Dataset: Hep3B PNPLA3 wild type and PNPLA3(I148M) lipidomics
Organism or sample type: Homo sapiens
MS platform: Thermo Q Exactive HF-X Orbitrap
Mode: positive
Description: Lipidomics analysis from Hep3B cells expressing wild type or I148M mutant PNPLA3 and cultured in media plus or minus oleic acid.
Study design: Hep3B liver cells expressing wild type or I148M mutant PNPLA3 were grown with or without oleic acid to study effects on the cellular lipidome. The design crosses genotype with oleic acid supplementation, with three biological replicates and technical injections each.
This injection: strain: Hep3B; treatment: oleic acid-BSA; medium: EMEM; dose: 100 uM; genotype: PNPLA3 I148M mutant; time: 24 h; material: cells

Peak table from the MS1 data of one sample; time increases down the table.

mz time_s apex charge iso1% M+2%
1458.0543 695 9.1e5 - - -
672.5243 695 5.7e5 - - -
880.5891 696 2.9e6 1 50 -
790.5812 696 1.9e6 - - -
822.5401 696 1.9e6 1 69 38
1596.1162 696 1.5e6 1 76 -
339.2889 696 1.4e6 - - -
739.5711 696 1.2e6 - - -
1535.1114 696 1.1e6 - - -
282.2788 696 1.0e6 - - -
1601.0850 696 9.1e5 - - -
1527.1196 697 3.9e6 1 68 -
797.5294 697 2.2e6 - - -
1476.0890 697 8.7e5 - - -
1587.0856 697 8.6e5 - - -
1557.0886 697 8.4e5 - - -
1520.0841 697 6.7e5 - - -
1501.1011 697 3.4e6 - - -
816.5906 697 2.6e6 - - -
765.5230 697 1.9e6 - - -
771.5722 697 1.7e6 - - -
1533.1045 697 1.6e6 - - -
1518.0780 697 1.3e6 - - -
1559.1201 697 1.3e6 1 115 -
831.5696 697 1.2e6 - - -
564.5349 697 7.2e5 - - -
1624.0773 697 6.9e5 - - -
656.5241 698 2.8e6 1 46 -
834.5272 698 1.8e6 1 56 -
736.6555 698 1.3e6 - - -
748.4932 698 1.0e6 - - -
865.5766 698 8.1e5 - - -
1484.0671 699 3.8e6 1 96 52
1530.0728 699 1.5e6 1 83 -
764.5217 700 4.4e6 - - -
846.5995 700 1.4e6 - - -
607.5086 700 5.9e5 - - -
820.5843 701 7.4e6 1 52 -
1508.0753 701 1.5e6 1 77 64
615.4865 701 7.4e5 - - -
